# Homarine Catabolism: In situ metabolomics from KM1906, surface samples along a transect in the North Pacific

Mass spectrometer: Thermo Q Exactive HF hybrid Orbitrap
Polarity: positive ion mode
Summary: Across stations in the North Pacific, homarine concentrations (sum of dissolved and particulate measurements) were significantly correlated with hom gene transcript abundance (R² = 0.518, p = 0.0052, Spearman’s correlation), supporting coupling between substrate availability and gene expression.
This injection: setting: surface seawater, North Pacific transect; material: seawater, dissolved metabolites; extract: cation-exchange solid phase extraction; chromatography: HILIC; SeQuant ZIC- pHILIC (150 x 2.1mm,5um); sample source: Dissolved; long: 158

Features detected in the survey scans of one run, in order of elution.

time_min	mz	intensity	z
1.92	122.060	3.0e4	-
1.92	199.049	2.1e4	-
1.95	289.249	4.2e4	-
1.95	213.113	1.8e4	-
1.97	196.155	7.1e4	-
1.97	283.175	5.5e4	-
1.97	125.060	4.5e4	-
1.97	229.155	4.2e4	-
1.97	220.097	4.1e4	-
1.97	199.144	3.6e4	-
1.97	332.186	3.4e4	-
1.97	121.029	2.6e4	-
1.97	178.107	2.1e4	-
1.98	209.138	5.0e4	-
1.98	220.154	2.2e4	-
1.98	213.148	1.9e4	-
1.98	138.055	1.6e4	-
2.00	226.180	6.8e4	-
2.00	125.096	5.9e4	-
2.00	121.086	3.6e4	-
2.00	285.147	3.5e4	-
2.00	150.085	3.3e4	-
2.00	343.214	3.0e4	-
2.00	288.113	2.4e4	-
2.00	168.110	2.3e4	-
2.00	189.149	2.2e4	-
2.00	107.967	1.9e4	-
2.00	415.212	1.8e4	-
2.00	197.128	1.4e4	-
2.01	225.134	1.8e4	-
2.03	211.087	6.9e4	-
2.03	85.065	3.0e4	-
2.03	123.097	2.1e4	-
2.04	358.234	1.6e4	-
2.04	198.128	1.6e4	-
2.06	343.295	5.8e4	-
2.06	250.086	5.0e4	-
2.06	101.079	4.8e4	-
2.06	186.185	2.4e4	-
2.06	145.076	2.4e4	-
2.06	273.254	2.2e4	-
2.06	157.076	2.1e4	-
2.06	226.128	2.1e4	-
2.06	453.344	2.0e4	-
2.06	382.130	1.8e4	-
2.07	369.135	7.1e4	-
2.07	97.040	6.7e4	-
2.07	490.058	6.2e4	-
2.07	96.056	4.9e4	-
2.07	69.045	4.5e4	-
2.07	123.055	4.3e4	-
2.07	289.122	4.2e4	-
2.07	107.061	3.9e4	-
2.07	106.065	3.3e4	-
2.07	137.057	3.3e4	-
2.07	120.081	3.0e4	-
2.07	153.102	2.7e4	-
2.07	84.081	2.7e4	-
2.07	324.217	2.6e4	-
2.07	113.046	2.4e4	-
2.07	70.041	2.3e4	-
2.07	278.196	2.1e4	-
2.07	150.128	2.1e4	-
2.07	134.097	1.9e4	-
2.09	127.039	4.1e4	-
2.09	191.091	3.6e4	-
2.09	440.045	2.2e4	-
2.09	445.000	2.1e4	-
2.09	214.180	2.0e4	-
2.09	196.097	1.9e4	-
2.09	73.040	1.9e4	-
2.11	302.196	4.9e4	-
2.11	435.089	2.8e4	-
2.11	296.141	2.5e4	-
2.11	299.149	2.3e4	-
2.11	173.117	2.1e4	-
2.11	127.112	2.1e4	-
2.12	513.134	7.0e4	-
2.12	466.982	4.5e4	-
2.12	312.229	3.6e4	-
2.12	135.081	2.2e4	-
2.12	318.300	1.9e4	-
2.12	213.093	1.5e4	-
2.14	240.181	7.1e4	-
2.14	177.112	5.1e4	-
2.14	115.089	3.5e4	-
2.14	355.368	2.2e4	-
2.14	192.096	2.1e4	-
2.15	134.060	6.3e4	-
2.15	246.170	5.1e4	-
2.15	262.144	2.9e4	-
2.15	215.139	2.5e4	-
2.15	460.270	2.2e4	-
2.15	388.212	1.9e4	-
2.15	356.279	1.8e4	-
2.15	68.050	1.8e4	-
2.15	709.515	1.7e4	-
2.17	160.076	3.7e4	-
2.17	101.108	1.6e4	-
2.17	104.107	1.6e4	-
2.17	208.169	1.5e4	-
2.18	136.100	3.7e4	-
2.18	129.102	3.6e4	-
2.18	463.230	3.2e4	-
2.18	680.480	2.1e4	-
2.18	199.054	2.1e4	-
2.18	112.112	1.7e4	-
2.18	437.345	1.7e4	-
2.18	126.128	1.4e4	-
2.20	154.050	4.0e4	-
2.20	226.084	2.9e4	-
2.20	234.170	2.7e4	-
2.20	165.091	2.7e4	-
2.20	137.107	2.2e4	-
2.20	318.180	2.1e4	-
2.20	361.254	1.9e4	-
2.20	264.160	1.9e4	-
2.20	227.201	1.8e4	-
2.21	271.996	5.0e4	-
2.21	230.970	4.1e4	-
2.21	254.046	3.5e4	-
2.21	161.071	2.9e4	-
2.21	304.175	2.9e4	-
2.21	174.149	1.5e4	-
2.23	210.106	4.0e4	-
2.23	137.071	3.9e4	-
2.23	183.113	2.0e4	-
2.23	95.019	1.9e4	-
2.24	255.861	6.7e4	-
2.24	251.865	6.6e4	-
2.24	188.128	6.5e4	-
2.24	187.144	6.4e4	-
2.24	141.091	6.0e4	-
2.24	223.087	5.9e4	-
2.24	225.135	5.5e4	-
2.24	182.118	5.3e4	-
2.24	116.071	5.2e4	-
2.24	306.181	4.9e4	-
2.24	139.087	4.6e4	-
2.24	229.118	4.2e4	-
2.24	244.264	3.1e4	-
2.24	244.154	2.9e4	-
2.24	173.128	2.7e4	-
2.24	222.112	2.6e4	-
2.24	216.123	2.5e4	-
2.24	173.117	2.4e4	-
2.24	210.113	2.3e4	-
2.24	225.066	2.2e4	-
2.24	208.097	2.0e4	-
2.24	142.004	1.9e4	-
2.26	204.123	7.1e4	-
2.26	256.165	6.4e4	-
2.26	191.084	5.6e4	-
2.26	213.066	5.6e4	-
2.26	211.108	5.3e4	-
2.26	172.097	5.1e4	-
2.26	266.081	4.7e4	-
2.26	142.086	4.5e4	-
2.26	290.207	4.3e4	-
2.26	227.139	4.2e4	-
2.26	245.150	4.2e4	-
2.26	315.158	4.0e4	-
2.26	173.071	3.9e4	-
2.26	147.080	3.8e4	-
2.26	193.134	3.4e4	-
2.26	316.285	3.4e4	-
2.26	198.113	3.1e4	-
2.26	212.128	3.1e4	-
2.26	171.055	2.7e4	-
2.26	141.102	2.7e4	-
2.26	264.181	2.7e4	-
2.26	93.070	2.6e4	-
2.26	114.105	2.6e4	-
2.26	158.081	2.6e4	-
2.26	178.086	2.5e4	-
2.26	149.096	2.4e4	-
2.26	83.050	2.4e4	-
2.26	128.071	2.2e4	-
2.26	153.127	1.7e4	-
2.26	209.154	1.6e4	-
2.27	197.071	6.7e4	-
2.27	280.175	5.2e4	-
2.27	329.280	4.2e4	-
2.27	82.066	3.8e4	-
2.27	125.082	3.3e4	-
2.27	189.066	3.2e4	-
2.27	122.024	2.9e4	-
2.27	113.071	2.4e4	-
2.27	165.139	1.9e4	-
2.27	213.093	1.7e4	-
2.27	268.154	1.6e4	-
2.29	138.085	3.6e4	-
2.29	191.111	3.2e4	-
2.29	227.318	2.1e4	-
2.31	286.117	5.3e4	-
2.31	212.033	3.2e4	-
2.31	193.095	2.8e4	-
2.31	356.881	2.4e4	-
2.31	255.075	2.2e4	-
2.32	339.088	2.4e4	-
2.32	382.130	2.1e4	-
2.32	140.959	1.8e4	-
2.32	198.128	1.8e4	-
2.34	162.984	1.4e4	-
2.35	278.903	3.9e4	-
2.35	157.170	3.0e4	-
2.35	157.097	2.4e4	-
2.35	145.097	2.1e4	-
2.35	256.059	2.1e4	-
2.35	319.055	1.9e4	-
2.35	188.948	1.6e4	-
2.37	111.056	7.0e4	-
2.37	179.064	2.4e4	-
2.37	251.223	1.8e4	-
2.37	80.948	1.6e4	-
2.38	186.149	1.8e4	-
2.38	160.023	1.7e4	-
2.40	218.936	2.6e4	-
2.40	382.877	2.3e4	-
2.40	86.084	2.1e4	-
2.40	144.077	1.6e4	-
2.41	199.054	2.1e4	-
2.41	126.128	1.9e4	-
2.41	137.071	1.7e4	-
2.41	78.956	1.4e4	-
2.43	144.927	3.5e4	-
2.43	68.050	1.9e4	-
2.43	416.374	1.4e4	-
2.44	243.055	3.1e4	-
2.44	227.311	2.0e4	-
2.44	112.112	1.9e4	-
2.46	313.177	3.7e4	-
2.46	193.102	2.8e4	-
2.48	72.045	3.1e4	-
2.48	136.103	2.3e4	-
2.49	149.014	4.2e4	-
2.49	235.913	3.3e4	-
2.49	219.047	2.6e4	-
2.49	97.992	2.1e4	-
2.49	170.071	1.9e4	-
2.49	506.040	1.8e4	-
2.49	195.129	1.4e4	-
2.51	355.934	4.8e4	-
2.51	99.092	3.6e4	-
2.51	358.235	3.5e4	-
2.51	233.915	3.4e4	-
2.51	398.994	2.2e4	-
2.51	130.967	2.2e4	-
2.51	103.956	1.8e4	-
2.51	65.027	1.5e4	-
2.52	151.012	2.8e4	-
2.52	234.918	2.0e4	-
2.52	104.107	1.9e4	-
2.52	185.154	1.7e4	-
2.54	183.169	1.9e4	-
2.54	100.040	1.6e4	-
2.54	148.039	1.6e4	-
2.54	383.114	1.5e4	-
2.55	137.107	2.4e4	-
2.55	166.975	1.5e4	-
2.55	230.916	1.5e4	-
2.57	150.128	1.7e4	-
2.57	240.918	1.6e4	-
2.58	86.084	1.5e4	-
2.58	228.123	1.5e4	-
2.58	174.185	1.5e4	-
2.60	128.071	1.9e4	-
2.60	104.037	1.7e4	-
2.62	124.097	4.9e4	-
2.63	425.267	2.1e4	-
2.63	284.295	1.5e4	-
2.65	709.515	1.6e4	-
2.65	382.130	1.5e4	-
2.65	202.144	1.5e4	-
2.66	138.055	6.0e4	-
2.66	189.149	1.7e4	-
2.71	84.056	3.7e4	-
2.72	318.300	1.8e4	-
2.72	416.373	1.7e4	-
2.74	197.154	1.6e4	-
2.74	140.082	1.4e4	-
2.77	384.146	2.0e4	-
2.77	184.038	1.8e4	-
2.77	356.280	1.7e4	-
2.77	271.274	1.6e4	-
2.77	212.165	1.6e4	-
2.77	460.270	1.5e4	-
2.77	288.253	1.5e4	-
2.77	183.030	1.4e4	-
2.79	316.188	1.5e4	-
2.82	262.238	1.6e4	-
2.82	165.091	1.6e4	-
2.82	241.004	1.5e4	-
2.85	183.102	1.7e4	-
2.85	340.348	1.7e4	-
2.87	263.041	1.6e4	-
2.87	104.037	1.4e4	-
2.88	71.050	1.8e4	-
2.88	322.910	1.8e4	-
2.88	521.359	1.7e4	-
2.88	428.276	1.5e4	-
2.90	302.305	1.6e4	-
2.90	264.160	1.6e4	-
2.91	216.066	7.1e4	-
2.91	145.986	1.4e4	-
2.93	318.028	3.0e4	-
2.93	273.253	1.9e4	-
2.93	127.112	1.5e4	-
2.93	275.277	1.5e4	-
2.93	140.011	1.4e4	-
2.94	243.207	2.4e4	-
2.94	215.164	1.9e4	-
2.96	214.984	1.6e4	-
2.96	432.238	1.4e4	-
2.97	288.113	2.3e4	-
2.97	153.057	2.0e4	-
3.01	85.051	2.4e4	-
3.01	70.041	1.7e4	-
3.01	306.181	1.5e4	-
3.02	213.065	2.0e4	-
3.02	97.051	1.6e4	-
3.02	356.280	1.5e4	-
3.02	305.107	1.5e4	-
3.04	257.153	4.4e4	-
3.04	96.056	3.3e4	-
3.04	401.887	1.9e4	-
3.04	185.117	1.5e4	-
3.05	124.112	1.6e4	-
3.05	185.184	1.4e4	-
3.07	191.128	1.8e4	-
3.08	262.238	1.8e4	-
3.10	73.040	1.7e4	-
3.10	371.327	1.6e4	-
3.10	227.201	1.6e4	-
3.12	131.163	2.1e4	-
3.12	191.013	1.8e4	-
3.15	286.213	2.5e4	-
3.15	101.108	2.1e4	-
3.16	208.170	2.0e4	-
3.16	337.329	1.7e4	-
3.16	234.134	1.6e4	-
3.16	173.129	1.5e4	-
3.16	230.175	1.4e4	-
3.19	113.071	2.2e4	-
3.19	143.107	2.0e4	-
3.19	297.042	1.6e4	-
3.19	169.086	1.5e4	-
3.21	136.112	1.7e4	-
3.21	93.070	1.5e4	-
3.22	105.070	1.7e4	-
3.22	213.065	1.6e4	-
3.22	71.050	1.6e4	-
3.22	164.971	1.5e4	-
3.27	165.139	1.7e4	-
3.29	213.113	1.6e4	-
3.30	382.130	1.9e4	-
3.30	86.084	1.5e4	-
3.32	304.248	2.4e4	-
3.32	67.030	1.7e4	-
3.32	200.128	1.5e4	-
3.32	264.159	1.4e4	-
3.32	117.066	1.4e4	-
3.32	394.353	1.4e4	-
3.32	105.070	1.4e4	-
3.34	186.149	1.6e4	-
3.34	197.128	1.5e4	-
3.34	447.347	1.5e4	-
3.35	153.077	1.9e4	-
3.35	126.128	1.7e4	-
3.35	258.279	1.6e4	-
3.35	259.169	1.4e4	-
3.37	212.033	1.9e4	-
3.37	150.128	1.5e4	-
3.38	198.149	1.6e4	-
3.38	318.300	1.6e4	-
3.38	456.883	1.5e4	-
3.38	81.070	1.5e4	-
3.40	166.086	1.6e4	-
3.40	246.243	1.6e4	-
3.40	117.139	1.6e4	-
3.41	184.038	1.7e4	-
3.41	122.024	1.5e4	-
3.43	284.295	1.4e4	-
3.45	173.955	2.3e4	-
3.45	124.112	1.9e4	-
3.45	130.006	1.6e4	-
3.45	158.081	1.5e4	-
3.46	356.880	1.9e4	-
3.46	120.081	1.6e4	-
3.46	183.102	1.5e4	-
3.46	262.238	1.5e4	-
3.46	157.122	1.5e4	-
3.48	120.056	5.9e4	-
3.48	140.034	2.4e4	-
3.48	126.066	2.1e4	-
3.48	128.144	1.7e4	-
3.48	214.984	1.7e4	-
3.48	428.276	1.5e4	-
3.49	175.953	2.0e4	-
3.51	149.014	1.7e4	-
